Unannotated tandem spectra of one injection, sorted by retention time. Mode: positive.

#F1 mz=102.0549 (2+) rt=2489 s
**> 10 %** 56.050 84.044 102.055 60.045 57.070 58.074 60.081
**≤ 10 %** 74.060 84.081

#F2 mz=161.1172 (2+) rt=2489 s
**> 10 %** 87.044 133.065 119.019 137.029 105.070 133.101 119.968 119.086 57.070 118.968

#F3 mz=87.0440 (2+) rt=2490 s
**> 10 %** 70.065 87.044 59.049
**≤ 10 %** 59.061 69.034

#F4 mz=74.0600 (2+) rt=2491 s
**> 10 %** 74.060 57.034 56.050

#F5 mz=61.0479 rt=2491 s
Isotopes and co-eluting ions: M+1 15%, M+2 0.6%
**> 10 %** 61.048 61.042

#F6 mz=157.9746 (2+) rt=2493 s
**> 10 %** 116.972 98.975 116.986 152.969 134.997 134.959
**≤ 10 %** 131.995 57.935 93.956 170.980

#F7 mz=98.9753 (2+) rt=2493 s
**> 10 %** 56.965 98.975 116.986
**≤ 10 %** 71.049

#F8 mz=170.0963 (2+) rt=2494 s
**> 10 %** 170.096 111.092
**≤ 10 %** 92.049 93.057 163.977 145.967 70.065 68.050 146.974 181.988

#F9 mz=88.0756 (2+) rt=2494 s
**> 10 %** 88.076 70.065
**≤ 10 %** 72.998 60.045 71.049

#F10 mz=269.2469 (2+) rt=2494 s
**> 10 %** 139.003 157.013 57.070 69.070 83.086 97.101 135.117 121.101 95.086 111.008

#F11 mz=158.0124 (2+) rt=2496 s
**> 10 %** 116.972 98.975 116.986 152.969 134.997 134.959 131.995
**≤ 10 %** 57.935 93.956 170.980

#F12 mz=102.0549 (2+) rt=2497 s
**> 10 %** 56.050 84.044 102.055 60.045 58.074 57.070 60.081
**≤ 10 %** 74.060 84.081

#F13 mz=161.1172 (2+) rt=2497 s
**> 10 %** 87.044 133.065 119.019 105.070 119.086 133.101 137.030 57.070 119.968
**≤ 10 %** 119.971

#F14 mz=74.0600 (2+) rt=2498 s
**> 10 %** 74.060 57.034 56.050

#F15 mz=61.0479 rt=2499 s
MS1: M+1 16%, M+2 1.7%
**> 10 %** 61.048 61.042

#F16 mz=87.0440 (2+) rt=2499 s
**> 10 %** 70.065 87.044 59.049
**≤ 10 %** 59.061 69.034

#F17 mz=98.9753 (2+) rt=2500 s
**> 10 %** 56.965 98.975 116.986
**≤ 10 %** 71.049

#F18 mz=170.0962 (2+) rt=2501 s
**> 10 %** 170.096 111.092
**≤ 10 %** 93.057 92.049 163.977 145.967 68.050 70.065 112.076 146.975

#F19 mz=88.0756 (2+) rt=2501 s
**> 10 %** 88.076 70.065
**≤ 10 %** 72.998 60.045 71.049 71.068

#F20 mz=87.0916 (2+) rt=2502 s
**> 10 %** 87.092 70.065
**≤ 10 %** 59.049 59.061 69.034

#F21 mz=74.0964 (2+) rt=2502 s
**> 10 %** 74.096
**≤ 10 %** 57.034 56.050

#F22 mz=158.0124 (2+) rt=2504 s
**> 10 %** 116.972 98.975 116.986 152.969 134.996 134.959
**≤ 10 %** 131.995 57.935 93.956 170.980

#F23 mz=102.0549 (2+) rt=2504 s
**> 10 %** 56.050 84.044 60.045 102.055 57.070 58.074 60.081
**≤ 10 %** 74.060 84.081 58.065

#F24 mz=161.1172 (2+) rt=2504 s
**> 10 %** 87.044 133.065 119.019 119.086 137.029 105.070 133.101 119.968 57.070
**≤ 10 %** 118.967

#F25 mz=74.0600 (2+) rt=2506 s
**> 10 %** 74.060 57.034 56.050

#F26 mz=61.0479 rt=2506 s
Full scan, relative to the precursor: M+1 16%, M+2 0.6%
**> 10 %** 61.048 61.042

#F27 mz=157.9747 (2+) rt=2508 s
**> 10 %** 116.972 98.975 116.986 152.969 134.997
**≤ 10 %** 134.959 131.995 93.956 57.935 170.980

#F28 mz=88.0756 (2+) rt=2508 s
**> 10 %** 88.076 70.065
**≤ 10 %** 60.045 72.998 71.069 71.049

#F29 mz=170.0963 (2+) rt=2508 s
**> 10 %** 170.096 111.092
**≤ 10 %** 92.049 93.057 145.967 163.977 70.065 59.061 68.050 103.956

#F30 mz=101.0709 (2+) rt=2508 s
**> 10 %** 57.070 59.061 55.055
**≤ 10 %** 101.071 56.050 60.045 59.049 53.003

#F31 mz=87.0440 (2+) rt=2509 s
**> 10 %** 70.065 87.044
**≤ 10 %** 59.061 59.049

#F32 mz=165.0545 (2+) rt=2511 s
**> 10 %** 123.044 165.055 137.060 69.034
**≤ 10 %** 109.065 81.070

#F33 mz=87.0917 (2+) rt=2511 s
**> 10 %** 87.092 70.065
**≤ 10 %** 59.061 59.049

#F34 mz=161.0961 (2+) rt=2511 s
**> 10 %** 161.096
**≤ 10 %** 133.101 87.044 105.070 133.065 146.073 121.065 119.086 119.968 91.054

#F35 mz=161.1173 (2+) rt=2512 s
**> 10 %** 105.070 133.101 146.073 133.065 87.044 119.086 121.065 119.968 57.070 143.086

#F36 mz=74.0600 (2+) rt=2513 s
**> 10 %** 74.060 57.034 56.050

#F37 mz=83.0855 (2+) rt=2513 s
**> 10 %** 55.055 56.050
**≤ 10 %** 83.086 53.039

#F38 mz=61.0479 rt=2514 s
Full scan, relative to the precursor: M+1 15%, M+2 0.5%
**> 10 %** 61.048 61.042

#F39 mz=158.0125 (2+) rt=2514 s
**> 10 %** 116.972 98.975 116.986 152.969 134.996
**≤ 10 %** 131.995 134.959 57.935 93.956 170.980

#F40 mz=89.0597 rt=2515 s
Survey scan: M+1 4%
**> 10 %** 89.060 58.029 72.044
**≤ 10 %** 72.081 71.069

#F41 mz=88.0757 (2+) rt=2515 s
**> 10 %** 88.076 70.065
**≤ 10 %** 71.069 72.998 71.049 60.045

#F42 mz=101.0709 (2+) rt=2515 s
**> 10 %** 57.070 59.061 55.055 101.071
**≤ 10 %** 60.045 53.003 56.050

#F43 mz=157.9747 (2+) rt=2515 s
**> 10 %** 116.972 98.975 152.969 116.986 134.997 134.959
**≤ 10 %** 131.995 93.956 57.935

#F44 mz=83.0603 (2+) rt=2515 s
**> 10 %** 55.055 83.060 56.050

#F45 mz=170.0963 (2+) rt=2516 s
**> 10 %** 170.096 111.092
**≤ 10 %** 92.050 93.057 70.065 163.977 68.050 145.967 59.061

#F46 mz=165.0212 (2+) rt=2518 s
**> 10 %** 165.021 69.034
**≤ 10 %** 96.995 109.101 147.011 119.085 81.070 123.080 95.085 57.070

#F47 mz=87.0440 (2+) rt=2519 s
**> 10 %** 70.065 87.044 59.061 59.049
**≤ 10 %** 69.034

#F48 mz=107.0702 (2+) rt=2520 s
**> 10 %** 89.060 91.054
**≤ 10 %** 79.054 63.044 107.070

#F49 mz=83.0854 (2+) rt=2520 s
**> 10 %** 55.055 56.050
**≤ 10 %** 83.086

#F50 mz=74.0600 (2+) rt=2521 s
**> 10 %** 74.060 57.034 56.050

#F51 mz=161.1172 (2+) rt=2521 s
**> 10 %** 87.044 133.065 119.086 105.070 119.968 133.101 57.070
**≤ 10 %** 59.049 91.054 93.045

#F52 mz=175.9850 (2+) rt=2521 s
**> 10 %** 116.972 133.975 152.969 175.985 151.985 131.996 98.975 116.986 157.975 193.996

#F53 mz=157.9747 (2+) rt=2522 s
**> 10 %** 116.972 152.969 98.975 116.986 134.959
**≤ 10 %** 131.995 134.997 57.935 93.956 75.945

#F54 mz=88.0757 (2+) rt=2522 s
**> 10 %** 88.076 70.065
**≤ 10 %** 72.998 71.049 60.045

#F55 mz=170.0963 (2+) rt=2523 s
**> 10 %** 170.096 111.092
**≤ 10 %** 70.065 92.049 93.057 163.977 145.967 68.050 128.143 59.061

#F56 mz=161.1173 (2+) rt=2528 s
**> 10 %** 87.044 119.086 133.065 133.101 105.070 57.070 119.968 81.070
**≤ 10 %** 91.054 154.965

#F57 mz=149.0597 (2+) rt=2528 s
**> 10 %** 149.060 105.033 121.028
**≤ 10 %** 121.040 65.039 93.034 93.070 107.085

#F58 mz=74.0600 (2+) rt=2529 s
**> 10 %** 74.060 57.034
**≤ 10 %** 56.050

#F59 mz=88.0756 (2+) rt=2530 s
**> 10 %** 88.076 70.065
**≤ 10 %** 72.998 60.045 71.049

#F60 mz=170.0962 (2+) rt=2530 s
**> 10 %** 170.096 111.092 70.065
**≤ 10 %** 92.049 93.057 163.977 68.050 145.967 59.061 112.076

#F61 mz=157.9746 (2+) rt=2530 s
**> 10 %** 116.972 152.969 102.091 98.975 116.986 134.959
**≤ 10 %** 131.995 57.935 134.997 170.980

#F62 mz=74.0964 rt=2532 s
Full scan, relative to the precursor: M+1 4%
**> 10 %** 74.096
**≤ 10 %** 57.034

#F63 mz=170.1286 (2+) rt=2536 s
**> 10 %** 111.092 70.065
**≤ 10 %** 170.129 93.057 68.050 163.977 92.049 145.967 59.061 112.076

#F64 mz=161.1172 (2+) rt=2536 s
**> 10 %** 87.044 119.968 133.065 119.085 57.070 133.101
**≤ 10 %** 105.070 121.562 126.795 126.523

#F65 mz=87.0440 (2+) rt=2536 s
**> 10 %** 87.044 70.065 59.049 69.034

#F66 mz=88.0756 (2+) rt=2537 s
**> 10 %** 88.076 70.065
**≤ 10 %** 72.998 71.049 60.045

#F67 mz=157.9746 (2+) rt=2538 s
**> 10 %** 116.972 152.969
**≤ 10 %** 134.959 98.975 131.995 57.935 170.980 93.956 75.945 134.996

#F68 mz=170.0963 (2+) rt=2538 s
**> 10 %** 111.092 170.096 70.065
**≤ 10 %** 93.057 68.050 92.049 163.977 59.061 145.967

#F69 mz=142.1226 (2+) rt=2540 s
**> 10 %** 57.070 55.055 142.123 118.967 60.045 83.085 97.065
**≤ 10 %** 101.096 59.061

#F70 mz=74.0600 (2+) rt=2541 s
**> 10 %** 74.060 57.034
**≤ 10 %** 56.050

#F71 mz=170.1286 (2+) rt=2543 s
**> 10 %** 111.092 70.065 170.129
**≤ 10 %** 93.057 68.050 92.049 59.061 163.977 112.076 145.967

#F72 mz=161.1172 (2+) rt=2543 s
**> 10 %** 87.044 119.968 133.065 133.101
**≤ 10 %** 118.967 105.070 119.086 57.070 77.548 154.965

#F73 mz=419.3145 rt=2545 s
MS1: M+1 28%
**> 10 %** 71.086 149.023 57.070 85.101

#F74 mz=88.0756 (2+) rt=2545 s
**> 10 %** 88.076 70.065
**≤ 10 %** 72.998 71.049 53.039 60.045

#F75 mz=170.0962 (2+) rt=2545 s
**> 10 %** 111.092 170.096 70.065
**≤ 10 %** 93.057 68.050 92.049 59.061 163.977 112.076

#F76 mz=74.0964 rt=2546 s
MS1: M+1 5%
**> 10 %** 74.096
**≤ 10 %** 57.034

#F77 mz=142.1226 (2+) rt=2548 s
**> 10 %** 57.070 55.055 142.123 83.086 60.045 118.967 97.065 101.096
**≤ 10 %** 100.112 119.019

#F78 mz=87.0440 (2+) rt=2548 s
**> 10 %** 87.044 70.065 59.049
**≤ 10 %** 69.034 59.061 88.833

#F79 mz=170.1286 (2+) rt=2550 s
**> 10 %** 111.092 70.065
**≤ 10 %** 170.129 68.050 92.049 59.061 93.057 163.977

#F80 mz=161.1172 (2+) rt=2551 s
**> 10 %** 87.044 133.101 59.049 105.070 119.086
**≤ 10 %** 129.733 119.967 72.081 119.971 150.090

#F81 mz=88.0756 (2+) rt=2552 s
**> 10 %** 88.076 70.065
**≤ 10 %** 72.998 71.049 60.045

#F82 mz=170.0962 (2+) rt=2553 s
**> 10 %** 111.092 170.096 70.065
**≤ 10 %** 68.050 92.049 93.057 59.061 163.977 112.076

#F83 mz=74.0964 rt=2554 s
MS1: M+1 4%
**> 10 %** 74.096
**≤ 10 %** 57.034

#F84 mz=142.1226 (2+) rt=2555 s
**> 10 %** 57.070 55.055 142.123 60.045 83.085
**≤ 10 %** 118.967 59.061 97.065 101.096 100.087

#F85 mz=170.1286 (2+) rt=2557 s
**> 10 %** 111.092 70.065
**≤ 10 %** 170.129 68.050 93.057 92.049 59.061 163.977 112.076

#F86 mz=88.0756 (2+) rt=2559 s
**> 10 %** 88.076 70.065
**≤ 10 %** 72.998 71.049 60.045

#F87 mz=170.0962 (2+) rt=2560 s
**> 10 %** 111.092 170.096 70.065
**≤ 10 %** 68.050 92.049 93.057 59.061 163.977

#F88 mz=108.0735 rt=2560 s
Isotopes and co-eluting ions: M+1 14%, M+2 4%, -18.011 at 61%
**> 10 %** 90.063

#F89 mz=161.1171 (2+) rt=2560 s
**> 10 %** 87.044 105.070 119.085 119.967 57.070 59.049
**≤ 10 %** 133.065 97.546 92.319 157.602

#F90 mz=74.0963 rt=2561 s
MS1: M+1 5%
**> 10 %** 74.096
**≤ 10 %** 57.034

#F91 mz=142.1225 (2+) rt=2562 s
**> 10 %** 57.070 55.055 142.123 83.085 60.045 97.065 118.967
**≤ 10 %** 101.096 59.061

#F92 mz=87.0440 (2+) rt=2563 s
**> 10 %** 87.044 70.065 59.049
**≤ 10 %** 69.033 76.185 63.960 58.026 68.234 56.811 90.027

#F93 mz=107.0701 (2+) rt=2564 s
**> 10 %** 89.060

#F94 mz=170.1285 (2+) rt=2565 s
**> 10 %** 111.092 70.065 170.129
**≤ 10 %** 68.050 59.061 92.049 93.057 163.977 112.076

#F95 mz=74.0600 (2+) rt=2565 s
**> 10 %** 74.060 57.034

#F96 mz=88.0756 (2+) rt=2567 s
**> 10 %** 88.076 70.065
**≤ 10 %** 72.998 71.049 60.045

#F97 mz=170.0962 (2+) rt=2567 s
**> 10 %** 111.092 170.096 70.065
**≤ 10 %** 68.050 59.061 92.049 93.057 163.977 112.076

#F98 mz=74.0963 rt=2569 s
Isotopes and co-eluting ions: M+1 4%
**> 10 %** 74.096
**≤ 10 %** 57.034

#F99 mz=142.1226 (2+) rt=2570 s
**> 10 %** 57.070 55.055 142.123 83.086 60.045 118.967
**≤ 10 %** 97.065 100.087 101.096 59.061

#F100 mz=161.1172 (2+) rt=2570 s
**> 10 %** 87.044 57.070 119.086 105.070 133.065
**≤ 10 %** 133.101 157.504 117.728 179.454 91.054

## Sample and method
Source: Mus musculus
Instrument: Thermo Exactive Plus Orbitrap
Method: HILIC, positive mode
Time: 9 h
Genotype: wild type
Material: bone marrow-derived macrophages
Treatment: cystine starvation
Sample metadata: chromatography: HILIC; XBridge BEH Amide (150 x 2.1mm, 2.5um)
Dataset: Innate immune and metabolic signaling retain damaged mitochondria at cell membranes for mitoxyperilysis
